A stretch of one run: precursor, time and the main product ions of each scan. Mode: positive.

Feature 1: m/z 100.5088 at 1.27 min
strong (>30%): 98.9836 80.9727 62.9623
medium (5-30%): 70.0642 56.9641 46.9675
weak (<5%): 79.0173 70.0128

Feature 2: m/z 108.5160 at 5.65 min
strong (>30%): 97.9998 97.0078 88.0038 87.0031 83.9973 81.9367 78.9990 77.9982 72.9363 57.9339 55.9335
medium (5-30%): 96.0086 93.0008 89.0017 82.9959 79.9965 68.9928 59.9296

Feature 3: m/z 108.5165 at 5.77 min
strong (>30%): 97.0086 88.0032 87.0033 78.9984 77.9981 57.9342 55.9337
medium (5-30%): 99.9475 97.9984 96.0082 86.0061 83.9961 82.9962 81.9367 79.9953 72.9364 69.9935 59.9299

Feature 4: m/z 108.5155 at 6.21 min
strong (>30%): 88.0036 87.0033 78.9982 77.9983 57.9339
medium (5-30%): 99.9474 98.9608 97.9995 97.0083 96.0090 93.0010 89.0014 83.9955 82.9956 81.9354 72.9366 59.9293 55.9337

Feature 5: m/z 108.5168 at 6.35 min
strong (>30%): 97.0091 88.0037 87.0034 78.9984 77.9983 57.9342
medium (5-30%): 99.9474 98.0003 96.0095 92.9999 89.0033 86.0057 83.9957 82.9957 81.9373 72.9368 59.9296 55.9337

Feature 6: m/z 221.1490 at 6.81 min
strong (>30%): 149.0225
medium (5-30%): 221.1520 177.0542 93.0343 65.0384

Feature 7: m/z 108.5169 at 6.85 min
strong (>30%): 97.0090 88.0037 87.0036 78.9982 77.9982 57.9340
medium (5-30%): 98.9600 98.0000 96.0095 93.0020 89.0015 83.9962 82.9958 81.9367 72.9360 69.9931 59.9294 55.9339

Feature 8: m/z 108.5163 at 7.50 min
strong (>30%): 97.0087 88.0034 78.9982 57.9340
medium (5-30%): 106.0136 98.9606 98.0000 93.0018 89.0015 87.0034 83.9961 82.9959 81.9368 77.9978 59.9295
weak (<5%): 79.9959 72.9363 55.9336

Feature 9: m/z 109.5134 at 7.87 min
strong (>30%): 97.0090 88.0034 78.9983 59.9296 57.9342
medium (5-30%): 98.9972 98.9605 98.0008 93.0015 89.0012 87.0033 84.9938 83.9959 79.9961 77.9979 69.9930
weak (<5%): 106.0136

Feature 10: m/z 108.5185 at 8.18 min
strong (>30%): 97.9997 97.0088 88.0035 78.9984 57.9341
medium (5-30%): 106.0142 98.9600 93.0019 89.0014 83.9961 79.9958 77.9976 59.9292
weak (<5%): 87.0038 82.9964 55.9337

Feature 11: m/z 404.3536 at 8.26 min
strong (>30%): 404.3566 89.0408
medium (5-30%): 402.3565 345.2794 148.1151
weak (<5%): 283.2612 239.2386 60.0437

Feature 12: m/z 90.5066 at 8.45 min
strong (>30%): 59.9300 57.9344
medium (5-30%): 89.0017 88.0039 86.9413 85.9326 84.9451 83.9966 83.9363 80.9386 78.9981 69.9943 65.9906 55.9343

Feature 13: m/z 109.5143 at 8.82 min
strong (>30%): 97.0088 88.0036 78.9982 57.9340
medium (5-30%): 106.0138 98.9973 98.9604 98.0008 93.0013 89.0014 84.9938 83.9961 79.9960 59.9293
weak (<5%): 93.9990 83.9368

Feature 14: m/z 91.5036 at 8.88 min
strong (>30%): 88.0038 59.9293 57.9340
medium (5-30%): 89.0009 84.9445 83.9377 78.9986 74.9971 74.9370 71.0289 67.0221 65.9926 62.0231 61.9275 55.9338
weak (<5%): 85.9336 71.9390

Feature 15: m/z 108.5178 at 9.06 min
strong (>30%): 97.0088 88.0034 78.9981 57.9341
medium (5-30%): 106.0137 98.9600 97.9998 93.0013 89.0011 83.9963 79.9958 59.9296
weak (<5%): 84.9452

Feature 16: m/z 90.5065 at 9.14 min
strong (>30%): 57.9340
medium (5-30%): 89.0019 88.0035 79.9947 78.9987 70.9898 65.9905 59.9294
weak (<5%): 75.9879 72.9371

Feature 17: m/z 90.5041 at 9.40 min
strong (>30%): 59.9295 57.9342
medium (5-30%): 89.0007 88.0028 84.9451 78.9983 71.9404 65.9921
weak (<5%): 79.9967 74.9967 61.9265

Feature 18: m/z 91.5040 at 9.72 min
strong (>30%): 59.9295 57.9342
medium (5-30%): 88.0039 84.9442 71.0292 54.9370
weak (<5%): 88.9998 83.9950

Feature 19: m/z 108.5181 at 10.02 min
strong (>30%): 97.0088 88.0035 78.9982 57.9340
medium (5-30%): 106.0141 97.9997 93.0014 89.0014 83.9959 69.9934 59.9291
weak (<5%): 98.9604 84.9450 79.9963

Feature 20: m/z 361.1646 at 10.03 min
strong (>30%): 163.0744 105.0326
medium (5-30%): 164.0772 77.0373
weak (<5%): 341.2101 95.0845 46.0650

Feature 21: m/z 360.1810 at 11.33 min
strong (>30%): 163.0747 105.0329
medium (5-30%): 164.0778 77.0382
weak (<5%): 106.0357

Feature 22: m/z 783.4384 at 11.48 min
strong (>30%): 365.1353 184.0726
medium (5-30%): 366.1388

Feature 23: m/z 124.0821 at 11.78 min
strong (>30%): 124.0861 42.0333
medium (5-30%): 83.0596
weak (<5%): 122.0951 77.0382

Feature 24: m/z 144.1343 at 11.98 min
strong (>30%): 131.9613 88.0746 62.9280
medium (5-30%): 133.9596 121.9658 112.0851 103.9540 71.0484 64.9261 57.0683
weak (<5%): 105.9525

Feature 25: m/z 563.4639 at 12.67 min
strong (>30%): 293.1745 237.1100 209.1167
medium (5-30%): 563.4659 507.3982 337.1032 294.1764 249.1575 238.1146 226.9535 210.1216 191.1059 181.1200 181.0497 153.0536 111.0444
weak (<5%): 250.1724 195.0991

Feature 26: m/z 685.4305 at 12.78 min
strong (>30%): 685.4367
weak (<5%): 665.4655 497.2717 496.2732 337.1017

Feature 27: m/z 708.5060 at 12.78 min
strong (>30%): 708.5132 551.3279 495.2665 365.1358
medium (5-30%): 664.4592 663.4548 607.3928 552.3309 496.2716 439.2004 366.1388 46.0647
weak (<5%): 337.1067

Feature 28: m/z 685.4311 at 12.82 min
strong (>30%): 685.4363
weak (<5%): 665.4608 497.2711 496.2634 371.1580 338.1079 337.1010

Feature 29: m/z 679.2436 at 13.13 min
strong (>30%): 365.1355 337.1044
medium (5-30%): 366.1387 338.1072

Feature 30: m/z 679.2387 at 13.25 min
strong (>30%): 365.1356 337.1043
medium (5-30%): 366.1385 338.1065

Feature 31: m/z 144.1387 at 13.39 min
strong (>30%): 131.9610 121.9654 88.0748 62.9285
medium (5-30%): 133.9600 123.9636 103.9549 71.0484 64.9266
weak (<5%): 105.9527 57.0694

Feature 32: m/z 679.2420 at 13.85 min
strong (>30%): 365.1357 337.1043
medium (5-30%): 366.1393 338.1079

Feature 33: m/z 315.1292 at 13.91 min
strong (>30%): 149.0585 105.0330
medium (5-30%): 312.3637 106.0366 77.0377
weak (<5%): 150.0638

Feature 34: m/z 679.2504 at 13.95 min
strong (>30%): 365.1357 337.1043
medium (5-30%): 366.1393 338.1075

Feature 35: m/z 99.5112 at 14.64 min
strong (>30%): 97.0094 89.0010 88.0037 79.9957 78.9983 57.9341
medium (5-30%): 98.0015 97.9526 93.9995 93.0020 90.0006 84.9935 84.9444 83.9961 76.9323 74.9363 59.9297 56.9646

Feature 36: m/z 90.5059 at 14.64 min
strong (>30%): 59.9291 57.9340
medium (5-30%): 89.0011 88.0036 84.9449 78.9980 61.9270
weak (<5%): 74.9969

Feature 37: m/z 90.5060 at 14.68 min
strong (>30%): 57.9341
medium (5-30%): 89.0016 88.0037 78.9984 59.9294
weak (<5%): 84.9448 70.9902

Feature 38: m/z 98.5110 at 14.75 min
strong (>30%): 89.0013 88.0034 83.9964 78.9982 59.9297 57.9342
medium (5-30%): 97.0081 87.0040 82.9955 77.9962 74.9983 74.9362 72.9364 70.0118 69.9922 67.9344 56.9642 55.9330

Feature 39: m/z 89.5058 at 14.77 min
strong (>30%): 59.9295 57.9340
medium (5-30%): 88.0030 87.0033 84.9442 82.9967 81.9372 80.9395 78.9981 74.9973 72.9361 70.9894 65.9913 55.9334
weak (<5%): 77.9985 54.9360

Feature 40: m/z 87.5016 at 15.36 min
strong (>30%): 81.9360 72.9361 55.9336
medium (5-30%): 82.9960 79.9403 77.9978 75.9969 70.9413 68.9931 56.9345 53.9381
weak (<5%): 82.9385

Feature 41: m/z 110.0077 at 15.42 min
strong (>30%): 87.0033 77.9980 55.9336
medium (5-30%): 99.9471 96.9999 96.0088 88.0033 86.0059 82.9958 81.9364 78.9980 72.9362 68.9928 57.9341
weak (<5%): 77.0002

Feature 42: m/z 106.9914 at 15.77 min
strong (>30%): 87.0032 82.9955 77.9980 72.9361 55.9338
medium (5-30%): 97.9308 96.9992 96.0079 86.0062 81.9368 79.9420 76.9998 74.9960 68.9924 67.9342 65.9923

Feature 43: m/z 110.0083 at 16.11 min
strong (>30%): 87.0034 82.9961 81.9364 78.9974 77.9979 72.9362 57.9340 55.9336
medium (5-30%): 99.9462 97.9992 97.0089 96.0087 89.0005 88.0029 83.9955 76.9999 68.9936 59.9292

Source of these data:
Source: Mus musculus
Mass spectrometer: impact II
Sample: method: reversed-phase C18, positive mode, Impact II QTOF
Dataset: Analysis of dietary 13C6 isotope tracing through untargeted metabolomics - Reversephasepositive part
